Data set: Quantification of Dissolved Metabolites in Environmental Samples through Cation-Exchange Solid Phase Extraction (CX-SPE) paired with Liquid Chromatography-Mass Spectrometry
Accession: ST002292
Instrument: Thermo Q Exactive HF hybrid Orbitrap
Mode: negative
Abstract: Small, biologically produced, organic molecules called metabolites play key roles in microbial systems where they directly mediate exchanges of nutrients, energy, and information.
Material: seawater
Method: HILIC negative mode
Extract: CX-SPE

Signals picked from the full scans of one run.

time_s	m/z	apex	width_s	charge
522	108.039	4.8e4	17	-
523	150.041	5.1e4	21	-
524	111.019	2.1e5	14	-
524	76.987	4.5e4	13	-
524	120.019	3.7e4	17	-
524	79.956	2.6e5	61	-
524	153.039	2.5e5	12	-
524	124.051	1.6e5	41	-
525	212.134	5.6e4	9	-
525	69.008	5.3e4	15	-
525	229.072	4.2e4	55	-
526	120.959	2.4e5	9	-
526	132.029	1.6e5	16	-
526	167.053	1.4e5	25	-
526	222.964	5.3e4	9	-
526	159.968	5.0e4	7	-
526	84.027	4.7e4	41	-
526	138.986	3.8e4	7	-
526	146.055	3.6e4	9	-
527	212.017	6.7e4	35	-
528	61.027	7.1e4	17	-
529	377.984	4.3e4	15	-
529	393.010	3.8e4	307	-
530	94.997	4.0e4	14	-
531	61.001	2.5e5	4	-
531	102.055	1.2e5	68	-
532	61.996	2.9e5	4	-
533	233.155	4.3e4	38	-
533	157.086	4.2e4	49	-
533	93.972	3.6e4	53	-
534	121.029	1.9e5	17	-
534	94.996	5.3e4	72	-
534	287.912	5.0e4	43	-
535	61.017	8.6e4	11	-
535	212.131	7.0e4	29	-
535	113.060	6.4e4	19	-
535	147.019	5.6e4	58	-
535	119.034	5.2e4	21	-
535	537.213	3.7e4	17	-
536	180.066	1.1e5	12	-
536	127.076	9.8e4	19	-
536	158.126	4.5e4	11	-
537	176.997	5.5e4	7	-
537	230.013	4.2e4	7	-
539	172.062	2.8e5	4	-
539	189.078	2.6e5	5	-
539	160.062	2.6e5	6	-
539	108.019	2.5e5	4	-
539	202.073	2.4e5	4	-
539	198.078	2.3e5	5	-
539	124.051	2.2e5	17	-
539	144.056	2.2e5	4	-
539	149.046	2.2e5	4	-
539	137.035	2.0e5	7	-
539	184.062	1.9e5	7	-
539	146.072	1.8e5	6	-
539	138.067	1.8e5	11	-
539	119.024	1.8e5	5	-
539	161.046	1.7e5	5	-
539	177.078	1.7e5	10	-
539	108.056	1.6e5	6	-
539	199.007	1.6e5	6	-
539	133.040	1.6e5	5	-
539	72.992	1.6e5	13	-
539	185.083	1.5e5	5	-
539	216.089	1.5e5	4	-
539	134.071	1.4e5	5	-
539	254.116	1.4e5	4	-
539	190.073	1.3e5	7	-
539	225.090	1.3e5	5	-
539	158.072	1.2e5	4	-
539	161.083	1.2e5	6	-
539	152.046	1.2e5	4	-
539	243.100	1.2e5	6	-
539	178.073	1.1e5	5	-
539	191.094	1.1e5	7	-
539	228.089	1.1e5	6	-
539	146.035	1.1e5	6	-
539	84.019	1.1e5	5	-
539	165.077	1.1e5	4	-
539	162.078	1.1e5	4	-
539	230.105	1.0e5	4	-
539	174.067	1.0e5	7	-
539	174.078	1.0e5	6	-
539	94.040	1.0e5	4	-
539	203.093	9.9e4	7	-
539	127.050	9.9e4	5	-
539	158.046	9.7e4	7	-
539	135.056	9.6e4	5	-
539	139.965	9.4e4	3	-
539	138.030	9.3e4	4	-
539	205.073	9.1e4	5	-
539	139.051	9.0e4	6	-
539	88.987	9.0e4	5	-
539	193.073	8.9e4	8	-
539	215.105	8.7e4	3	-
539	191.057	8.4e4	7	-
539	183.067	8.3e4	6	-
539	149.083	8.2e4	7	-
539	156.056	8.2e4	6	-
539	151.062	8.0e4	6	-
539	100.003	8.0e4	8	-
539	200.058	7.9e4	6	-
539	182.047	7.7e4	4	-
539	89.013	7.6e4	7	-
539	80.916	7.5e4	6	-
539	192.089	7.4e4	7	-
539	204.089	7.4e4	7	-
539	188.093	7.3e4	8	-
539	223.073	7.2e4	6	-
539	155.046	6.9e4	4	-
539	237.090	6.9e4	7	-
539	199.073	6.9e4	8	-
539	215.093	6.8e4	11	-
539	126.030	6.3e4	7	-
539	203.057	6.3e4	7	-
539	104.024	6.3e4	7	-
539	69.008	6.3e4	8	-
539	151.051	5.9e4	5	-
539	217.073	5.7e4	9	-
539	95.984	5.5e4	20	-
539	176.046	5.4e4	12	-
539	180.077	5.3e4	5	-
539	244.120	5.1e4	6	-
539	240.089	4.9e4	13	-
539	153.030	4.8e4	26	-
539	199.062	4.7e4	7	-
539	117.045	4.4e4	8	-
539	142.040	4.4e4	23	-
539	181.052	3.8e4	6	-
540	210.078	1.0e5	5	-
540	116.024	9.8e4	5	-
540	239.106	8.2e4	12	-
540	212.018	6.2e4	7	-
540	242.105	4.9e4	15	-
540	219.088	3.9e4	7	-
540	78.918	3.8e4	8	-
540	227.119	6.4e4	32	-
542	141.000	1.2e5	15	-
544	134.864	6.4e4	11	-
545	288.910	1.9e5	13	-
545	209.934	1.1e5	16	-
545	364.890	5.8e4	15	-
545	259.937	4.8e4	34	-
545	171.102	3.6e4	41	-
546	257.940	1.6e5	21	-
546	96.969	1.5e5	12	-
546	167.053	1.4e5	23	-
546	224.013	1.1e5	14	-
546	125.899	7.0e4	24	-
546	169.834	6.5e4	7	-
546	268.902	6.5e4	13	-
546	92.927	5.1e4	9	-
546	270.899	4.6e4	9	-
546	167.836	4.2e4	6	-
547	196.065	1.4e5	20	-
547	134.894	5.8e4	8	-
547	74.961	4.8e4	23	-
547	94.924	4.4e4	8	-
548	132.867	1.1e5	16	-
548	287.912	6.8e4	11	-
548	98.966	5.4e4	11	-
548	100.960	3.6e4	26	-
549	79.956	2.2e5	93	-
549	61.002	1.5e5	8	-
549	226.010	4.7e4	33	-
549	172.992	4.2e4	10	-
549	152.035	4.1e4	16	-
550	61.027	7.7e4	60	-
550	93.044	7.2e4	8	-
550	117.045	3.8e4	9	-
550	61.010	3.8e4	7	-
551	177.981	8.8e4	8	-
552	135.029	1.4e5	19	-
554	108.995	3.5e4	13	-
554	212.134	5.0e4	10	-
555	117.091	6.3e4	167	-
556	116.071	3.8e4	30	-
557	94.004	6.1e4	12	-
557	199.062	4.6e4	18	-
557	94.039	4.2e4	8	-
557	205.073	4.1e4	30	-
558	141.001	1.3e5	9	-
558	114.055	9.9e4	12	-
558	120.093	4.5e4	9	-
558	297.154	4.4e4	21	-
558	198.954	4.1e4	45	-
559	121.099	1.7e5	10	-
559	94.963	4.5e4	14	-
559	151.051	4.5e4	24	-
559	115.050	4.3e4	17	-
561	141.000	1.2e5	14	-
561	61.028	4.3e4	7	-
561	107.037	3.8e4	8	-
563	93.972	4.1e4	5	-
564	167.053	1.3e5	56	-
564	94.962	4.6e4	53	-
564	166.014	4.3e4	27	-
564	148.062	3.6e4	25	-
565	162.078	8.3e4	10	-
565	99.044	8.1e4	14	-
565	161.083	7.4e4	17	-
565	94.040	4.0e4	39	-
566	144.029	4.1e4	11	-
566	123.067	4.0e4	9	-
567	110.035	2.2e5	39	-
567	61.017	1.1e5	10	-
568	108.019	1.8e5	17	-
568	143.034	1.7e5	22	-
568	69.008	9.4e4	13	-
568	76.987	8.6e4	8	-
568	76.003	8.2e4	20	-
568	112.039	6.3e4	9	-
568	109.051	5.5e4	14	-
568	178.073	4.4e4	11	-
568	126.030	3.8e4	43	-
569	94.997	4.7e4	25	-
569	93.017	3.8e4	35	-
569	179.034	1.6e5	13	-
569	159.040	4.6e4	6	-
571	61.002	1.6e5	7	-
571	135.044	7.8e4	10	-
571	212.018	7.6e4	56	-
571	215.056	5.6e4	40	-
571	61.006	3.9e4	9	-
571	157.086	3.8e4	8	-
571	158.126	3.7e4	20	-
572	166.022	6.6e4	38	-
572	227.119	6.1e4	38	-
572	233.155	5.0e4	29	-
573	229.063	4.1e4	39	-
573	84.044	3.7e4	23	-
574	123.901	1.7e5	400	-
574	224.094	4.5e4	43	-
576	140.071	1.9e5	200	-
576	158.072	5.9e4	14	-
576	200.057	5.2e4	11	-
576	188.057	4.7e4	39	-
576	82.960	4.1e4	31	-
577	116.024	9.6e4	7	-
577	227.105	3.6e4	8	-
578	95.984	5.2e4	18	-
578	180.077	3.6e4	18	-
579	61.116	1.8e5	24	-
579	114.935	1.7e5	19	-
579	138.981	9.3e4	8	-
579	364.890	4.6e4	78	-
579	184.109	3.8e4	33	-
580	118.014	6.5e4	9	-
581	138.019	1.1e5	51	-
581	127.025	7.2e4	11	-
582	135.029	7.2e4	21	-
583	119.024	9.0e4	19	-
583	122.071	5.7e4	17	-
583	88.987	4.9e4	11	-
583	207.050	4.7e4	91	-
583	378.146	4.2e4	21	-
583	155.046	4.1e4	17	-
583	214.109	3.6e4	11	-
584	141.030	3.6e4	39	-
585	242.105	4.1e4	10	-
585	115.029	4.1e4	7	-
585	199.073	5.3e4	15	-
585	177.041	4.0e4	15	-
585	229.063	3.6e4	18	-
585	156.066	3.6e4	41	-
585	74.961	3.5e4	8	-
586	148.062	3.5e4	15	-
588	114.935	1.5e5	5	-
588	141.000	1.4e5	38	-
588	102.055	1.1e5	81	-
588	61.002	1.1e5	10	-
588	191.094	7.7e4	16	-
588	142.040	5.9e4	32	-
588	178.062	5.2e4	28	-
588	172.070	3.6e4	14	-
589	115.076	1.2e5	23	-
589	243.100	6.5e4	11	-
589	230.105	4.5e4	21	-
589	108.995	3.8e4	8	-
589	158.016	3.7e4	29	-
591	66.009	2.6e5	11	-
591	69.008	9.7e4	18	-
591	117.018	6.0e4	18	-
591	117.045	5.9e4	24	-
591	94.004	5.3e4	16	-
591	76.003	4.7e4	10	-
591	108.044	4.6e4	21	-
591	152.035	4.1e4	39	-
591	92.032	3.9e4	24	-
591	159.030	3.7e4	14	-
592	199.062	3.5e4	12	-
594	177.991	6.2e4	10	-
594	227.114	5.9e4	32	-
594	176.082	4.4e4	49	-
594	115.050	3.7e4	23	-
594	91.039	3.7e4	36	-
595	237.089	5.5e4	18	-
595	255.101	5.1e4	12	-
596	537.213	4.6e4	92	-
597	87.019	2.0e5	10	-
597	107.037	3.8e4	8	-
598	61.116	1.3e5	7	-
598	190.014	3.6e4	5	-
599	61.027	6.6e4	29	-
599	139.975	4.4e4	11	-
601	125.899	6.9e4	60	-
601	227.115	5.9e4	6	-
601	124.051	2.2e5	8	-
601	173.082	2.1e5	8	-
601	65.997	1.8e5	4	-
601	116.024	1.3e5	4	-
601	146.054	7.0e4	8	-
601	212.132	7.0e4	56	-
601	224.093	5.6e4	16	-
601	170.046	3.7e4	14	-
602	118.050	2.5e5	12	-
602	115.075	1.5e5	132	-
603	153.981	3.5e4	8	-
605	166.014	3.6e4	22	-
606	346.872	7.7e4	10	-
606	229.072	3.7e4	40	-
607	339.121	7.5e4	10	-
608	114.935	1.4e5	10	-
608	127.025	6.7e4	15	-
608	213.010	5.1e4	12	-
610	227.112	5.4e4	11	-
611	288.059	5.0e4	18	-
612	78.966	2.5e5	189	-
612	239.113	4.0e4	72	-
612	93.017	3.6e4	22	-
613	177.981	7.5e4	13	-
613	179.997	5.0e4	10	-
613	98.966	4.8e4	65	-
614	108.019	1.3e5	5	-
614	211.074	5.7e4	7	-
614	94.997	5.1e4	71	-
614	178.062	4.0e4	15	-
615	119.035	3.7e4	13	-
616	113.060	4.0e4	27	-
616	176.082	3.8e4	17	-
617	94.962	5.0e4	31	-
617	61.005	4.7e4	26	-
618	61.017	1.4e5	8	-
618	108.995	3.6e4	23	-
618	201.089	4.4e4	12	-
618	115.029	4.1e4	16	-
618	145.983	3.6e4	30	-
619	61.996	2.9e5	17	-
621	61.116	1.3e5	17	-
621	101.023	1.1e5	13	-
621	221.024	1.0e5	9	-
621	94.004	5.7e4	5	-
621	297.154	4.2e4	26	-
621	94.997	4.0e4	7	-
621	288.059	3.7e4	15	-
622	61.001	2.1e5	5	-
622	114.935	1.4e5	13	-
622	134.071	8.5e4	7	-
622	224.094	4.5e4	28	-
622	259.937	3.8e4	12	-
623	237.090	4.7e4	20	-
623	74.961	4.3e4	29	-
623	230.105	4.1e4	11	-
624	96.984	2.7e5	479	-
624	258.922	3.8e4	23	-
625	130.022	6.1e4	10	-
625	154.087	3.6e4	31	-
627	312.012	1.4e5	305	-
627	167.053	8.9e4	7	-
627	61.027	6.4e4	49	-
627	348.870	5.6e4	14	-
628	341.109	4.6e4	46	-
629	244.906	4.5e4	9	-
631	179.057	1.8e5	4	-
631	135.067	1.6e5	5	-
631	202.073	1.2e5	5	-
631	67.029	1.2e5	12	-
631	200.094	1.2e5	9	-
631	152.046	1.1e5	11	-
631	216.089	9.4e4	11	-
631	165.040	9.1e4	29	-
631	160.062	9.1e4	6	-
631	140.046	9.0e4	12	-
631	88.987	8.0e4	12	-
631	126.030	7.9e4	9	-
631	155.046	7.5e4	18	-
631	199.073	6.3e4	8	-
631	176.082	5.8e4	9	-
631	178.062	5.5e4	9	-
631	153.030	5.3e4	19	-
631	149.083	5.2e4	27	-
631	201.089	4.7e4	7	-
631	199.007	4.7e4	23	-
631	126.019	4.0e4	10	-
631	146.054	3.9e4	9	-
631	139.062	3.7e4	8	-
631	255.100	3.7e4	9	-
631	215.068	3.7e4	25	-
631	158.055	3.6e4	8	-
